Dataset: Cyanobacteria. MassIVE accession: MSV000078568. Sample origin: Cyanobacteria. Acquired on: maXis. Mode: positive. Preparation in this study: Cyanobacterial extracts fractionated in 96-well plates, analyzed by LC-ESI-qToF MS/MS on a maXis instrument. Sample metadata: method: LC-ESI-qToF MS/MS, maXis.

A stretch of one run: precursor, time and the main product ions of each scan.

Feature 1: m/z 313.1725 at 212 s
m/z 313.1764, Int. 100
m/z 261.1218, Int. 9
m/z 253.7228, Int. 10
m/z 225.1636, Int. 9
m/z 215.1469, Int. 10
m/z 209.0835, Int. 10
m/z 189.1373, Int. 10
m/z 174.9369, Int. 11
m/z 133.0967, Int. 8
m/z 115.0274, Int. 11

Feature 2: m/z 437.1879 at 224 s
m/z 437.1925, Int. 100
m/z 435.2301, Int. 12
m/z 401.2050, Int. 3
m/z 356.1905, Int. 4
m/z 293.2036, Int. 3
m/z 293.0570, Int. 3
m/z 279.1872, Int. 3
m/z 257.0753, Int. 3
m/z 239.1591, Int. 3
m/z 221.1082, Int. 3

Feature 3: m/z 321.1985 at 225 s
m/z 321.2009, Int. 100
m/z 279.0907, Int. 11
m/z 240.9818, Int. 7
m/z 195.0971, Int. 39
m/z 180.9853, Int. 7
m/z 177.0491, Int. 7
m/z 164.9740, Int. 8
m/z 162.9713, Int. 21
m/z 139.0751, Int. 7
m/z 138.0185, Int. 8

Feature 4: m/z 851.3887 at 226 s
m/z 714.0485, Int. 6
m/z 582.1821, Int. 6
m/z 439.3050, Int. 7
m/z 439.1969, Int. 15
m/z 438.1948, Int. 29
m/z 437.1917, Int. 100
m/z 288.1273, Int. 7
m/z 245.1073, Int. 8
m/z 186.0949, Int. 6
m/z 176.0470, Int. 6

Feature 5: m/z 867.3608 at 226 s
m/z 803.6885, Int. 7
m/z 717.8243, Int. 7
m/z 556.1951, Int. 7
m/z 495.7514, Int. 7
m/z 454.2351, Int. 7
m/z 454.1671, Int. 31
m/z 453.1637, Int. 100
m/z 438.1868, Int. 8
m/z 437.1906, Int. 16
m/z 303.0701, Int. 7

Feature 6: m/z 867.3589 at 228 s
m/z 841.7589, Int. 4
m/z 612.2786, Int. 3
m/z 455.1652, Int. 11
m/z 454.1699, Int. 30
m/z 453.1656, Int. 100
m/z 451.4354, Int. 4
m/z 405.1737, Int. 4
m/z 295.1974, Int. 5
m/z 218.9177, Int. 4
m/z 82.0321, Int. 5

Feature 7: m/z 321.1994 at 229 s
m/z 321.2012, Int. 71
m/z 319.2215, Int. 7
m/z 250.1494, Int. 4
m/z 243.1426, Int. 5
m/z 241.9945, Int. 5
m/z 240.9839, Int. 10
m/z 196.1004, Int. 9
m/z 195.0969, Int. 100
m/z 186.1951, Int. 4
m/z 162.9737, Int. 7

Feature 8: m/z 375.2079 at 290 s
m/z 375.2098, Int. 100
m/z 373.1985, Int. 18
m/z 354.1315, Int. 9
m/z 296.0976, Int. 8
m/z 291.2542, Int. 9
m/z 289.1720, Int. 11
m/z 253.1304, Int. 9
m/z 251.1198, Int. 10
m/z 157.0844, Int. 9
m/z 147.1172, Int. 8

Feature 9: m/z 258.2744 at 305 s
m/z 258.2767, Int. 100
m/z 256.2620, Int. 7
m/z 243.2135, Int. 7
m/z 240.2639, Int. 8
m/z 229.0692, Int. 7
m/z 213.2595, Int. 7
m/z 200.9838, Int. 9
m/z 190.1654, Int. 7
m/z 189.1631, Int. 8
m/z 179.9661, Int. 8

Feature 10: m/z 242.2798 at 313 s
m/z 242.2836, Int. 100
m/z 232.0520, Int. 3
m/z 227.1842, Int. 3
m/z 225.0204, Int. 3
m/z 213.9925, Int. 3
m/z 203.0942, Int. 3
m/z 165.9752, Int. 3
m/z 164.9690, Int. 3
m/z 162.9705, Int. 11
m/z 109.1051, Int. 4

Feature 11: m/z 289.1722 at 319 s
m/z 289.1750, Int. 100
m/z 287.3092, Int. 13
m/z 287.1622, Int. 20
m/z 273.2170, Int. 12
m/z 235.2004, Int. 11
m/z 228.1510, Int. 9
m/z 201.0624, Int. 9
m/z 159.1314, Int. 9
m/z 140.1017, Int. 14
m/z 134.1181, Int. 8

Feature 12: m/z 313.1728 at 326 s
m/z 313.1758, Int. 100
m/z 311.1988, Int. 4
m/z 271.1713, Int. 3
m/z 267.1646, Int. 3
m/z 255.9823, Int. 3
m/z 235.1703, Int. 4
m/z 228.9216, Int. 3
m/z 183.0638, Int. 4
m/z 160.0570, Int. 3
m/z 136.9755, Int. 3

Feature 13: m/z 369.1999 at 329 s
m/z 369.2034, Int. 100
m/z 328.2053, Int. 7
m/z 327.1931, Int. 9
m/z 191.1048, Int. 51
m/z 180.1087, Int. 6
m/z 179.1053, Int. 23
m/z 177.0842, Int. 6
m/z 175.0728, Int. 16
m/z 136.9687, Int. 6
m/z 131.0931, Int. 7

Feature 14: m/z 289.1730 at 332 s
m/z 289.1768, Int. 100
m/z 287.3081, Int. 8
m/z 287.0813, Int. 6
m/z 286.3063, Int. 10
m/z 250.0936, Int. 7
m/z 233.1481, Int. 8
m/z 220.9430, Int. 7
m/z 203.1438, Int. 6
m/z 185.1299, Int. 11
m/z 155.0829, Int. 7

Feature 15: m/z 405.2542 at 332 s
m/z 403.2440, Int. 100
m/z 382.9208, Int. 40
m/z 357.1987, Int. 32
m/z 347.2515, Int. 35
m/z 339.2497, Int. 54
m/z 331.1310, Int. 32
m/z 214.9168, Int. 43
m/z 191.0958, Int. 34
m/z 187.0903, Int. 37
m/z 140.0654, Int. 51

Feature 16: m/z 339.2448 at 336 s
m/z 339.2480, Int. 100
m/z 337.2296, Int. 11
m/z 331.2317, Int. 5
m/z 309.0940, Int. 6
m/z 261.1242, Int. 7
m/z 250.1875, Int. 5
m/z 193.1216, Int. 5
m/z 147.1267, Int. 5
m/z 141.0538, Int. 5
m/z 111.0806, Int. 5

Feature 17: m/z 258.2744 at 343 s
m/z 258.2776, Int. 100
m/z 256.2986, Int. 23
m/z 256.2586, Int. 5
m/z 239.1794, Int. 5
m/z 232.9958, Int. 5
m/z 213.0966, Int. 5
m/z 184.0506, Int. 5
m/z 132.0060, Int. 6
m/z 118.8651, Int. 5
m/z 88.0478, Int. 5

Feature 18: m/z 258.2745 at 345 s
m/z 258.2784, Int. 100
m/z 256.2969, Int. 22
m/z 246.0804, Int. 6
m/z 211.0733, Int. 6
m/z 206.1318, Int. 6
m/z 167.0821, Int. 7
m/z 154.0902, Int. 6
m/z 135.1158, Int. 6
m/z 120.1051, Int. 5
m/z 119.0886, Int. 8

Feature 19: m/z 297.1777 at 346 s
m/z 297.1804, Int. 100
m/z 258.2772, Int. 8
m/z 256.9159, Int. 4
m/z 226.9486, Int. 4
m/z 217.1279, Int. 5
m/z 217.1074, Int. 5
m/z 207.1132, Int. 4
m/z 162.9733, Int. 4
m/z 162.1055, Int. 4
m/z 155.9861, Int. 5

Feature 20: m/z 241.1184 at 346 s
m/z 241.1216, Int. 100
m/z 196.0884, Int. 13
m/z 183.0821, Int. 20
m/z 178.0768, Int. 18
m/z 167.0830, Int. 17
m/z 166.0768, Int. 24
m/z 165.0676, Int. 33
m/z 143.0858, Int. 12
m/z 129.0679, Int. 13
m/z 117.0675, Int. 17

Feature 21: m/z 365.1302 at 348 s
m/z 365.1331, Int. 100
m/z 363.2498, Int. 71
m/z 363.1568, Int. 8
m/z 363.0565, Int. 6
m/z 346.2059, Int. 6
m/z 327.1998, Int. 6
m/z 327.1596, Int. 6
m/z 286.3096, Int. 10
m/z 277.1559, Int. 6
m/z 226.9578, Int. 8

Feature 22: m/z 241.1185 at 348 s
m/z 241.1206, Int. 100
m/z 227.1017, Int. 12
m/z 226.0985, Int. 21
m/z 225.0891, Int. 10
m/z 211.0746, Int. 13
m/z 195.0791, Int. 11
m/z 194.0695, Int. 10
m/z 167.0811, Int. 11
m/z 165.0647, Int. 24
m/z 117.0652, Int. 9

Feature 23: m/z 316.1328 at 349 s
m/z 316.1347, Int. 6
m/z 314.1747, Int. 6
m/z 313.1751, Int. 6
m/z 260.0725, Int. 6
m/z 219.9852, Int. 6
m/z 198.1084, Int. 8
m/z 197.1130, Int. 15
m/z 196.1102, Int. 100
m/z 157.0595, Int. 6
m/z 137.1362, Int. 6

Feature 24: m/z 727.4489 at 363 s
m/z 727.4576, Int. 100
m/z 724.3636, Int. 9
m/z 681.3448, Int. 9
m/z 669.4377, Int. 8
m/z 650.1943, Int. 9
m/z 631.2266, Int. 9
m/z 481.2480, Int. 10
m/z 430.9185, Int. 8
m/z 419.2277, Int. 8
m/z 258.1456, Int. 8

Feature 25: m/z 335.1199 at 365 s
m/z 335.1219, Int. 100
m/z 331.2123, Int. 5
m/z 303.9020, Int. 5
m/z 277.1456, Int. 4
m/z 255.1672, Int. 4
m/z 225.2411, Int. 4
m/z 219.1679, Int. 4
m/z 214.9208, Int. 4
m/z 145.1081, Int. 5
m/z 93.0684, Int. 4

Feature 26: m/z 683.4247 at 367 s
m/z 683.4344, Int. 100
m/z 680.4829, Int. 8
m/z 679.4760, Int. 7
m/z 562.1207, Int. 7
m/z 471.3012, Int. 7
m/z 409.8708, Int. 7
m/z 401.2252, Int. 13
m/z 391.1981, Int. 7
m/z 335.1270, Int. 10
m/z 244.0770, Int. 7

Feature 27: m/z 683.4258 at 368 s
m/z 683.4321, Int. 100
m/z 681.2991, Int. 5
m/z 472.9235, Int. 5
m/z 447.7771, Int. 5
m/z 372.2657, Int. 5
m/z 326.0617, Int. 5
m/z 302.1426, Int. 7
m/z 227.1214, Int. 5
m/z 158.9661, Int. 6
m/z 149.0915, Int. 5

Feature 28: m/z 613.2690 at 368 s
m/z 337.1321, Int. 3
m/z 336.1268, Int. 29
m/z 335.1252, Int. 100
m/z 302.1421, Int. 7
m/z 301.1399, Int. 23

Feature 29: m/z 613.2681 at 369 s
m/z 350.2323, Int. 3
m/z 338.1276, Int. 3
m/z 337.1306, Int. 6
m/z 336.1865, Int. 3
m/z 336.1263, Int. 23
m/z 335.1241, Int. 100
m/z 333.1934, Int. 4
m/z 301.1392, Int. 18

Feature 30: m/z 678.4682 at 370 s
m/z 678.4777, Int. 100
m/z 662.4658, Int. 31
m/z 633.2844, Int. 28
m/z 401.2257, Int. 36
m/z 371.1612, Int. 38
m/z 347.2513, Int. 28
m/z 336.9203, Int. 30
m/z 335.1207, Int. 50
m/z 301.1382, Int. 45
m/z 301.0744, Int. 32

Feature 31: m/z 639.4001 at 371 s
m/z 639.4069, Int. 100
m/z 553.2972, Int. 6
m/z 540.1932, Int. 5
m/z 371.0760, Int. 5
m/z 363.2444, Int. 6
m/z 345.2491, Int. 4
m/z 307.2287, Int. 4
m/z 301.1355, Int. 5
m/z 271.1582, Int. 5
m/z 149.1303, Int. 5

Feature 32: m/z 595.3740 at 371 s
m/z 595.3779, Int. 100
m/z 466.3112, Int. 11
m/z 434.3261, Int. 12
m/z 401.2057, Int. 11
m/z 320.1585, Int. 11
m/z 317.2021, Int. 10
m/z 315.1875, Int. 12
m/z 301.1353, Int. 27
m/z 235.0971, Int. 10
m/z 225.0683, Int. 13

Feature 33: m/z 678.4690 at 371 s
m/z 678.4749, Int. 100
m/z 661.4521, Int. 83
m/z 361.2441, Int. 27
m/z 339.1981, Int. 31
m/z 301.1360, Int. 35
m/z 249.2097, Int. 26
m/z 247.2029, Int. 63
m/z 207.1020, Int. 25
m/z 159.0338, Int. 28
m/z 133.0848, Int. 44

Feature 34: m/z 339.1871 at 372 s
m/z 339.1902, Int. 51
m/z 337.1293, Int. 6
m/z 307.1429, Int. 7
m/z 301.1411, Int. 100
m/z 298.1390, Int. 7
m/z 270.0952, Int. 7
m/z 262.1812, Int. 6
m/z 223.0691, Int. 8
m/z 185.0241, Int. 7
m/z 122.0874, Int. 7

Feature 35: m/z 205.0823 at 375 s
m/z 192.9640, Int. 8
m/z 151.0728, Int. 16
m/z 150.0228, Int. 20
m/z 149.0226, Int. 100
m/z 134.9580, Int. 9
m/z 129.0588, Int. 7
m/z 125.9797, Int. 8
m/z 121.0274, Int. 10
m/z 113.9604, Int. 8
m/z 105.0703, Int. 8

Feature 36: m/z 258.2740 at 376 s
m/z 258.2771, Int. 100
m/z 256.3029, Int. 5
m/z 256.2723, Int. 5
m/z 243.1252, Int. 5
m/z 236.0653, Int. 5
m/z 188.9130, Int. 5
m/z 179.9585, Int. 5
m/z 166.0752, Int. 5
m/z 161.0505, Int. 6
m/z 137.0989, Int. 5

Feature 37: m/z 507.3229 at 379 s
m/z 507.3274, Int. 100
m/z 461.2322, Int. 4
m/z 446.2581, Int. 4
m/z 421.2152, Int. 6
m/z 312.2169, Int. 4
m/z 311.1978, Int. 5
m/z 269.9634, Int. 4
m/z 229.9166, Int. 4
m/z 141.0517, Int. 4
m/z 112.0479, Int. 4

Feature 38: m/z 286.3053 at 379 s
m/z 286.3077, Int. 100
m/z 284.3333, Int. 18
m/z 284.1635, Int. 20
m/z 229.1054, Int. 15
m/z 228.1027, Int. 30
m/z 227.2505, Int. 7
m/z 219.1361, Int. 8
m/z 163.1541, Int. 10
m/z 158.9661, Int. 7
m/z 127.1488, Int. 12

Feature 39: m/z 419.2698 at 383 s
m/z 419.2746, Int. 100
m/z 417.2606, Int. 7
m/z 408.9848, Int. 5
m/z 361.2118, Int. 4
m/z 353.2293, Int. 4
m/z 326.8741, Int. 4
m/z 321.2025, Int. 4
m/z 293.1424, Int. 4
m/z 218.8762, Int. 4
m/z 145.1106, Int. 5

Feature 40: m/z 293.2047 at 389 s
m/z 293.2077, Int. 100
m/z 291.2279, Int. 23
m/z 291.1923, Int. 39
m/z 291.1499, Int. 17
m/z 273.2150, Int. 22
m/z 226.9492, Int. 16
m/z 160.1328, Int. 62
m/z 159.1116, Int. 13
m/z 158.9629, Int. 19
m/z 149.0239, Int. 22

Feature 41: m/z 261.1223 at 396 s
m/z 259.2773, Int. 47
m/z 259.1629, Int. 47
m/z 258.2805, Int. 100
m/z 239.0901, Int. 50
m/z 219.0474, Int. 59
m/z 208.0452, Int. 50
m/z 179.0624, Int. 62
m/z 168.0484, Int. 54
m/z 144.0027, Int. 60
m/z 133.1174, Int. 49

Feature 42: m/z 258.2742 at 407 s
m/z 231.0800, Int. 97
m/z 217.1195, Int. 92
m/z 217.0873, Int. 100
m/z 215.2057, Int. 75
m/z 210.1061, Int. 90
m/z 208.1747, Int. 76
m/z 190.1656, Int. 88
m/z 178.9109, Int. 76
m/z 133.0854, Int. 93
m/z 103.0725, Int. 76

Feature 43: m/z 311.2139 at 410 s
m/z 311.2160, Int. 100
m/z 278.9350, Int. 5
m/z 271.2697, Int. 5
m/z 268.1383, Int. 4
m/z 235.0025, Int. 4
m/z 200.8569, Int. 4
m/z 190.0420, Int. 4
m/z 186.1440, Int. 5
m/z 150.1261, Int. 5
m/z 123.1145, Int. 5

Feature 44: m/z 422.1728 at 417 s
m/z 422.1773, Int. 100
m/z 419.2705, Int. 10
m/z 419.2372, Int. 8
m/z 400.1214, Int. 6
m/z 380.7343, Int. 6
m/z 345.1621, Int. 9
m/z 220.9307, Int. 6
m/z 199.0946, Int. 7
m/z 174.0624, Int. 7
m/z 90.9740, Int. 7

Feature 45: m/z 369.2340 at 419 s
m/z 369.2387, Int. 100
m/z 367.1369, Int. 2
m/z 347.8890, Int. 2
m/z 328.0769, Int. 2
m/z 326.9279, Int. 2
m/z 309.2306, Int. 3
m/z 293.2009, Int. 4
m/z 166.0700, Int. 2
m/z 163.1487, Int. 2
m/z 71.8842, Int. 2

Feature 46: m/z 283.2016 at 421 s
m/z 281.1776, Int. 100
m/z 239.1610, Int. 84
m/z 198.0206, Int. 78
m/z 197.1421, Int. 78
m/z 196.0844, Int. 96
m/z 161.1314, Int. 80
m/z 142.1362, Int. 95
m/z 141.1366, Int. 85
m/z 127.1441, Int. 80
m/z 125.0187, Int. 91

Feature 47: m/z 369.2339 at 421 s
m/z 369.2381, Int. 100
m/z 367.2805, Int. 38
m/z 367.2266, Int. 7
m/z 358.7466, Int. 7
m/z 269.1498, Int. 8
m/z 187.0577, Int. 7
m/z 167.0799, Int. 8
m/z 167.0259, Int. 7
m/z 145.0989, Int. 7
m/z 133.0809, Int. 6

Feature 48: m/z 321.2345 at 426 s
m/z 321.2383, Int. 100
m/z 319.6668, Int. 6
m/z 319.2196, Int. 22
m/z 319.1325, Int. 12
m/z 258.0880, Int. 8
m/z 247.2275, Int. 5
m/z 209.9010, Int. 5
m/z 189.1237, Int. 7
m/z 119.0974, Int. 6
m/z 116.0222, Int. 5

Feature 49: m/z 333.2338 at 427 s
m/z 333.2375, Int. 100
m/z 331.2367, Int. 8
m/z 331.1867, Int. 13
m/z 331.1616, Int. 9
m/z 331.1170, Int. 8
m/z 233.1186, Int. 7
m/z 226.9473, Int. 8
m/z 213.1519, Int. 8
m/z 162.0017, Int. 8
m/z 85.0831, Int. 7

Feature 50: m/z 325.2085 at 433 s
m/z 325.2126, Int. 100
m/z 300.9326, Int. 5
m/z 294.2921, Int. 8
m/z 293.2413, Int. 6
m/z 286.3080, Int. 8
m/z 277.0598, Int. 6
m/z 263.1230, Int. 6
m/z 185.1323, Int. 6
m/z 160.9874, Int. 6
m/z 159.1215, Int. 8

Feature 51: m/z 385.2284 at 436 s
m/z 385.2327, Int. 46
m/z 383.2210, Int. 14
m/z 367.2237, Int. 13
m/z 340.1950, Int. 32
m/z 339.1909, Int. 100
m/z 313.1733, Int. 15
m/z 298.1862, Int. 14
m/z 269.1492, Int. 18
m/z 257.1499, Int. 20
m/z 177.0874, Int. 14

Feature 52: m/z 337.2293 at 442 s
m/z 337.2312, Int. 100
m/z 264.1718, Int. 14
m/z 263.1605, Int. 32
m/z 235.1277, Int. 26
m/z 223.1271, Int. 14
m/z 194.1261, Int. 41
m/z 151.0707, Int. 14
m/z 149.0916, Int. 33
m/z 142.0236, Int. 11
m/z 110.0331, Int. 29

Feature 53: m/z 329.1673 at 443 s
m/z 329.1682, Int. 100
m/z 327.2264, Int. 17
m/z 287.3110, Int. 9
m/z 278.2501, Int. 8
m/z 263.1862, Int. 9
m/z 172.1209, Int. 8
m/z 165.1376, Int. 8
m/z 160.1222, Int. 8
m/z 157.0985, Int. 8
m/z 119.0821, Int. 9

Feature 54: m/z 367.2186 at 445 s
m/z 367.2227, Int. 100
m/z 365.2388, Int. 3
m/z 365.1265, Int. 4
m/z 329.1724, Int. 11
m/z 327.2280, Int. 2
m/z 325.2117, Int. 5
m/z 309.2133, Int. 3
m/z 240.1440, Int. 2
m/z 215.1646, Int. 2
m/z 165.0560, Int. 3

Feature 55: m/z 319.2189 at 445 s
m/z 319.2217, Int. 100
m/z 317.1029, Int. 8
m/z 235.0207, Int. 7
m/z 220.1358, Int. 7
m/z 217.0548, Int. 7
m/z 200.1381, Int. 9
m/z 184.1398, Int. 8
m/z 151.9582, Int. 8
m/z 145.0652, Int. 9
m/z 121.1020, Int. 7

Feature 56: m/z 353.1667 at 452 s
m/z 353.1685, Int. 100
m/z 291.2776, Int. 6
m/z 291.1587, Int. 5
m/z 271.0929, Int. 27
m/z 235.1512, Int. 5
m/z 189.0145, Int. 12
m/z 171.1117, Int. 5
m/z 163.1638, Int. 6
m/z 161.1286, Int. 5
m/z 143.0868, Int. 10

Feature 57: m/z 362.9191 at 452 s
m/z 325.2119, Int. 8
m/z 306.0082, Int. 7
m/z 296.6900, Int. 5
m/z 277.1256, Int. 7
m/z 252.0417, Int. 7
m/z 251.0455, Int. 100
m/z 226.9499, Int. 14
m/z 215.0183, Int. 5
m/z 158.9624, Int. 10
m/z 153.0718, Int. 6

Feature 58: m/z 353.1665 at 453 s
m/z 353.1703, Int. 100
m/z 327.1405, Int. 4
m/z 326.1548, Int. 4
m/z 313.2830, Int. 4
m/z 310.3448, Int. 4
m/z 272.0948, Int. 4
m/z 271.0932, Int. 27
m/z 236.9223, Int. 4
m/z 189.0143, Int. 6
m/z 185.1296, Int. 4

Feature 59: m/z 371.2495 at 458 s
m/z 371.2530, Int. 100
m/z 369.2619, Int. 15
m/z 369.2175, Int. 11
m/z 322.6601, Int. 9
m/z 309.2164, Int. 14
m/z 293.2043, Int. 10
m/z 254.9136, Int. 10
m/z 174.1326, Int. 9
m/z 149.1304, Int. 10
m/z 107.0836, Int. 9

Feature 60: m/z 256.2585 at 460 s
m/z 256.2612, Int. 100
m/z 250.9660, Int. 5
m/z 240.2673, Int. 5
m/z 216.0999, Int. 5
m/z 214.9178, Int. 5
m/z 185.1026, Int. 6
m/z 147.1172, Int. 5
m/z 135.0766, Int. 5
m/z 133.0843, Int. 5
m/z 92.0575, Int. 5

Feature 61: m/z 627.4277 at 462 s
m/z 627.4324, Int. 20
m/z 624.3735, Int. 10
m/z 474.1098, Int. 10
m/z 343.2222, Int. 22
m/z 331.2153, Int. 10
m/z 326.2174, Int. 30
m/z 325.2134, Int. 100
m/z 323.2152, Int. 10
m/z 301.1364, Int. 13
m/z 167.1131, Int. 9

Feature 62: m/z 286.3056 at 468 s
m/z 286.3081, Int. 100
m/z 284.2913, Int. 10
m/z 257.2289, Int. 5
m/z 241.0300, Int. 3
m/z 208.1057, Int. 4
m/z 199.0555, Int. 4
m/z 197.1366, Int. 3
m/z 158.1214, Int. 4
m/z 111.1165, Int. 6
m/z 107.0237, Int. 3

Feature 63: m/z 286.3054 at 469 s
m/z 286.3079, Int. 100
m/z 284.3264, Int. 7
m/z 284.1419, Int. 9
m/z 269.2904, Int. 6
m/z 245.1266, Int. 7
m/z 243.8848, Int. 7
m/z 241.0954, Int. 7
m/z 220.9305, Int. 14
m/z 217.1901, Int. 7
m/z 214.9141, Int. 7

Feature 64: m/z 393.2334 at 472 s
m/z 393.2375, Int. 100
m/z 391.3171, Int. 6
m/z 391.2806, Int. 11
m/z 353.2826, Int. 8
m/z 317.2028, Int. 9
m/z 292.1591, Int. 8
m/z 259.9402, Int. 11
m/z 189.1433, Int. 6
m/z 147.0982, Int. 6
m/z 128.9801, Int. 6

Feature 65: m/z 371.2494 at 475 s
m/z 371.2544, Int. 100
m/z 369.2372, Int. 31
m/z 367.2143, Int. 5
m/z 350.2663, Int. 6
m/z 328.2341, Int. 6
m/z 327.2282, Int. 5
m/z 293.2147, Int. 6
m/z 289.7521, Int. 5
m/z 281.2371, Int. 5
m/z 187.1422, Int. 5

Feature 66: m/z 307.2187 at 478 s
m/z 307.2223, Int. 100
m/z 305.2435, Int. 11
m/z 305.1561, Int. 18
m/z 287.2336, Int. 10
m/z 277.2083, Int. 14
m/z 260.2400, Int. 12
m/z 259.2421, Int. 26
m/z 149.1283, Int. 6
m/z 135.1121, Int. 11
m/z 109.1024, Int. 6

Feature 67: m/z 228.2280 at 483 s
m/z 228.2313, Int. 100
m/z 218.2382, Int. 3
m/z 186.9553, Int. 13
m/z 176.1237, Int. 3
m/z 163.9736, Int. 3
m/z 162.0018, Int. 4
m/z 159.0865, Int. 4
m/z 145.9281, Int. 12
m/z 126.0804, Int. 4
m/z 96.9328, Int. 3

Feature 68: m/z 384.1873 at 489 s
m/z 384.1919, Int. 100
m/z 353.7342, Int. 3
m/z 345.2387, Int. 4
m/z 327.2263, Int. 18
m/z 323.2679, Int. 3
m/z 305.2436, Int. 6
m/z 272.0650, Int. 16
m/z 179.0671, Int. 6
m/z 167.1286, Int. 3
m/z 121.0942, Int. 3

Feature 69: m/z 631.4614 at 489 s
m/z 631.4675, Int. 10
m/z 629.3462, Int. 7
m/z 517.2202, Int. 6
m/z 345.2341, Int. 8
m/z 329.2334, Int. 16
m/z 328.2307, Int. 25
m/z 327.2280, Int. 100
m/z 301.1365, Int. 9
m/z 273.1563, Int. 7
m/z 169.1210, Int. 7

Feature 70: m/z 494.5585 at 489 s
m/z 494.5652, Int. 100
m/z 450.7637, Int. 9
m/z 385.1711, Int. 9
m/z 327.1875, Int. 10
m/z 288.9201, Int. 14
m/z 283.1156, Int. 10
m/z 226.9504, Int. 9
m/z 209.0370, Int. 9
m/z 194.0829, Int. 9
m/z 135.0026, Int. 9

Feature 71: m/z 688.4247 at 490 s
m/z 685.4014, Int. 3
m/z 386.1979, Int. 6
m/z 385.1966, Int. 45
m/z 384.1922, Int. 100
m/z 328.2198, Int. 6
m/z 327.2277, Int. 16
m/z 327.1829, Int. 3
m/z 272.0623, Int. 5

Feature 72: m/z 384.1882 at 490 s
m/z 384.1924, Int. 100
m/z 382.3604, Int. 2
m/z 328.2401, Int. 2
m/z 327.2231, Int. 4
m/z 322.7740, Int. 1
m/z 273.0786, Int. 2
m/z 272.0666, Int. 13
m/z 268.1706, Int. 2
m/z 228.0800, Int. 2
m/z 197.1057, Int. 1

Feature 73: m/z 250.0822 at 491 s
m/z 250.0841, Int. 14
m/z 233.0775, Int. 27
m/z 232.0753, Int. 100
m/z 205.0805, Int. 10
m/z 204.0777, Int. 36
m/z 203.0696, Int. 29
m/z 177.0654, Int. 17
m/z 176.0590, Int. 13
m/z 157.0256, Int. 8
m/z 151.0541, Int. 12

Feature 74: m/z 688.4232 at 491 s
m/z 385.1951, Int. 32
m/z 384.1906, Int. 100
m/z 328.2240, Int. 11
m/z 327.2272, Int. 17
m/z 327.1859, Int. 10
m/z 325.2619, Int. 12
m/z 307.0471, Int. 8
m/z 226.9436, Int. 13
m/z 200.1070, Int. 10
m/z 158.9609, Int. 11

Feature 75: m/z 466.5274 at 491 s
m/z 466.5302, Int. 100
m/z 463.2848, Int. 11
m/z 434.3175, Int. 8
m/z 388.2041, Int. 9
m/z 330.0136, Int. 13
m/z 277.0929, Int. 9
m/z 272.9998, Int. 8
m/z 269.0155, Int. 9
m/z 216.1291, Int. 10
m/z 175.1582, Int. 8

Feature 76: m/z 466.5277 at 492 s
m/z 466.5319, Int. 100
m/z 463.7768, Int. 9
m/z 463.2717, Int. 10
m/z 424.1305, Int. 8
m/z 316.1895, Int. 6
m/z 290.2534, Int. 5
m/z 288.9260, Int. 6
m/z 157.1045, Int. 7
m/z 107.9607, Int. 5
m/z 105.0317, Int. 7

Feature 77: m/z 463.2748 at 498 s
m/z 461.2577, Int. 77
m/z 418.7164, Int. 100
m/z 379.7852, Int. 77
m/z 349.2769, Int. 83
m/z 283.1602, Int. 96
m/z 275.0536, Int. 81
m/z 227.1732, Int. 77
m/z 173.1496, Int. 81
m/z 155.1453, Int. 94
m/z 152.0667, Int. 77

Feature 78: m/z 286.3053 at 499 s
m/z 284.3303, Int. 60
m/z 284.2943, Int. 85
m/z 270.9166, Int. 57
m/z 240.2374, Int. 69
m/z 238.9435, Int. 52
m/z 220.9322, Int. 100
m/z 198.1026, Int. 52
m/z 173.1260, Int. 54
m/z 166.0990, Int. 54
m/z 133.1065, Int. 72

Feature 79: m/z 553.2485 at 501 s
m/z 553.2537, Int. 100
m/z 551.3517, Int. 37
m/z 550.4153, Int. 10
m/z 536.3897, Int. 8
m/z 519.3606, Int. 11
m/z 419.1734, Int. 12
m/z 349.8981, Int. 8
m/z 332.2338, Int. 10
m/z 199.1179, Int. 7
m/z 163.0757, Int. 8

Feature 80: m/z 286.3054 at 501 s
m/z 284.3000, Int. 100
m/z 243.1863, Int. 87
m/z 243.0342, Int. 63
m/z 229.1694, Int. 79
m/z 227.1010, Int. 61
m/z 209.1067, Int. 68
m/z 167.1369, Int. 59
m/z 158.9841, Int. 70
m/z 155.8600, Int. 62
m/z 131.0797, Int. 63

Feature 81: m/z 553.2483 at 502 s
m/z 553.2561, Int. 100
m/z 551.3510, Int. 34
m/z 537.3387, Int. 5
m/z 511.2000, Int. 5
m/z 486.9025, Int. 4
m/z 344.6528, Int. 5
m/z 283.1528, Int. 4
m/z 250.3109, Int. 5
m/z 209.1092, Int. 5
m/z 127.1443, Int. 4

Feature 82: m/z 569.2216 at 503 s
m/z 525.2731, Int. 51
m/z 430.9172, Int. 100
m/z 383.1898, Int. 48
m/z 291.2344, Int. 51
m/z 288.1449, Int. 46
m/z 260.8941, Int. 44
m/z 227.9623, Int. 43
m/z 226.9541, Int. 96
m/z 171.1149, Int. 46
m/z 139.1084, Int. 49

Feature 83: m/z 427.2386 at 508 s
m/z 427.2440, Int. 100
m/z 425.2850, Int. 15
m/z 410.2263, Int. 10
m/z 385.2575, Int. 8
m/z 380.0403, Int. 8
m/z 288.9199, Int. 11
m/z 285.0990, Int. 7
m/z 259.0776, Int. 11
m/z 226.9491, Int. 10
m/z 133.0281, Int. 9

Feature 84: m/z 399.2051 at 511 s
m/z 399.2104, Int. 100
m/z 357.1343, Int. 1
m/z 352.3883, Int. 1
m/z 308.1502, Int. 1
m/z 307.8603, Int. 1
m/z 300.1566, Int. 1
m/z 222.1247, Int. 1
m/z 213.0444, Int. 1
m/z 156.1352, Int. 2
m/z 145.1059, Int. 1

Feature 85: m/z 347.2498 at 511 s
m/z 347.2526, Int. 100
m/z 345.2313, Int. 13
m/z 319.1512, Int. 9
m/z 306.2664, Int. 9
m/z 305.2049, Int. 8
m/z 289.0844, Int. 10
m/z 283.1925, Int. 8
m/z 221.0818, Int. 11
m/z 191.0391, Int. 10
m/z 133.1013, Int. 10

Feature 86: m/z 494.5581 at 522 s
m/z 494.5640, Int. 100
m/z 373.2029, Int. 5
m/z 353.1097, Int. 4
m/z 288.9213, Int. 15
m/z 272.9472, Int. 4
m/z 270.3120, Int. 6
m/z 226.9480, Int. 15
m/z 220.9293, Int. 4
m/z 217.1515, Int. 5
m/z 175.0713, Int. 5

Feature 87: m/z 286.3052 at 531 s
m/z 284.7423, Int. 43
m/z 284.2943, Int. 100
m/z 268.3067, Int. 50
m/z 246.1463, Int. 39
m/z 241.1630, Int. 40
m/z 239.1458, Int. 37
m/z 238.0574, Int. 40
m/z 220.9359, Int. 36
m/z 177.1104, Int. 43
m/z 127.1465, Int. 48

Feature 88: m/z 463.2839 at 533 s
m/z 461.1747, Int. 100
m/z 452.2820, Int. 65
m/z 408.2327, Int. 80
m/z 395.9366, Int. 68
m/z 392.6957, Int. 71
m/z 340.9194, Int. 66
m/z 313.0894, Int. 88
m/z 295.0131, Int. 89
m/z 294.1624, Int. 82
m/z 242.2831, Int. 71

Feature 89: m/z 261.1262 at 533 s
m/z 261.1276, Int. 100
m/z 259.2797, Int. 13
m/z 259.1049, Int. 6
m/z 259.0790, Int. 6
m/z 259.0341, Int. 5
m/z 258.7216, Int. 5
m/z 230.1276, Int. 8
m/z 206.1890, Int. 6
m/z 203.1849, Int. 7
m/z 129.9899, Int. 6

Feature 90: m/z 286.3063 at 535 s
m/z 286.3091, Int. 100
m/z 284.2934, Int. 69
m/z 284.1418, Int. 8
m/z 267.1390, Int. 6
m/z 244.0682, Int. 5
m/z 231.1801, Int. 6
m/z 220.9373, Int. 6
m/z 175.1191, Int. 6
m/z 144.1105, Int. 7
m/z 109.0971, Int. 8

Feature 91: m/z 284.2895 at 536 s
m/z 282.1961, Int. 66
m/z 265.2568, Int. 60
m/z 229.2204, Int. 62
m/z 218.9244, Int. 62
m/z 214.9872, Int. 58
m/z 210.0603, Int. 75
m/z 160.9323, Int. 62
m/z 144.1322, Int. 100
m/z 144.1107, Int. 60
m/z 103.0505, Int. 62

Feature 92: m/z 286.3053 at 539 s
m/z 286.3083, Int. 100
m/z 284.2906, Int. 40
m/z 277.6930, Int. 8
m/z 272.1291, Int. 5
m/z 244.1735, Int. 6
m/z 243.8874, Int. 7
m/z 241.0362, Int. 5
m/z 201.1587, Int. 5
m/z 187.1418, Int. 6
m/z 116.1102, Int. 5

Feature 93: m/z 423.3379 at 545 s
m/z 423.3402, Int. 100
m/z 421.2160, Int. 7
m/z 419.7455, Int. 8
m/z 385.2332, Int. 7
m/z 343.1794, Int. 6
m/z 288.9232, Int. 9
m/z 243.2039, Int. 7
m/z 238.9486, Int. 7
m/z 216.9214, Int. 7
m/z 149.0281, Int. 6

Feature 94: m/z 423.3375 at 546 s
m/z 423.3418, Int. 100
m/z 421.2010, Int. 6
m/z 420.2847, Int. 6
m/z 343.1505, Int. 6
m/z 326.2632, Int. 7
m/z 317.9297, Int. 6
m/z 289.9179, Int. 8
m/z 288.9166, Int. 6
m/z 227.1095, Int. 6
m/z 226.9497, Int. 6

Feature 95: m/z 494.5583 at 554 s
m/z 494.5641, Int. 100
m/z 492.5500, Int. 3
m/z 431.2747, Int. 3
m/z 390.2152, Int. 3
m/z 321.1781, Int. 3
m/z 288.9178, Int. 3
m/z 277.0005, Int. 3
m/z 242.2845, Int. 4
m/z 209.0631, Int. 3
m/z 188.9899, Int. 3

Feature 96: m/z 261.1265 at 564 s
m/z 261.1293, Int. 100
m/z 259.2803, Int. 8
m/z 259.2403, Int. 6
m/z 259.1473, Int. 8
m/z 259.1120, Int. 10
m/z 243.2069, Int. 6
m/z 221.9940, Int. 6
m/z 201.8846, Int. 5
m/z 173.0674, Int. 8
m/z 149.0887, Int. 6

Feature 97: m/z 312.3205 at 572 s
m/z 312.3245, Int. 100
m/z 249.1502, Int. 4
m/z 243.9281, Int. 4
m/z 229.0574, Int. 4
m/z 222.1280, Int. 4
m/z 202.8591, Int. 4
m/z 200.9473, Int. 3
m/z 175.9575, Int. 4
m/z 159.1142, Int. 4
m/z 143.0297, Int. 3

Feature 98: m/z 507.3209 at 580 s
m/z 507.3212, Int. 100
m/z 492.5603, Int. 38
m/z 437.2478, Int. 35
m/z 434.2718, Int. 34
m/z 424.1529, Int. 42
m/z 415.0164, Int. 34
m/z 381.3016, Int. 39
m/z 285.3031, Int. 37
m/z 242.2829, Int. 34
m/z 189.1210, Int. 34

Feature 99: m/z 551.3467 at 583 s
m/z 543.8807, Int. 50
m/z 543.3853, Int. 100
m/z 481.2667, Int. 71
m/z 340.3253, Int. 52
m/z 246.9064, Int. 44
m/z 226.9548, Int. 52
m/z 199.0926, Int. 50
m/z 191.1113, Int. 46
m/z 171.0605, Int. 47
m/z 133.0857, Int. 50

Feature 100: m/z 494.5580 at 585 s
m/z 494.5641, Int. 100
m/z 492.5519, Int. 3
m/z 492.2857, Int. 3
m/z 491.2839, Int. 2
m/z 451.1485, Int. 2
m/z 450.3288, Int. 2
m/z 318.8209, Int. 2
m/z 288.9171, Int. 2
m/z 226.9507, Int. 9
m/z 216.0825, Int. 2
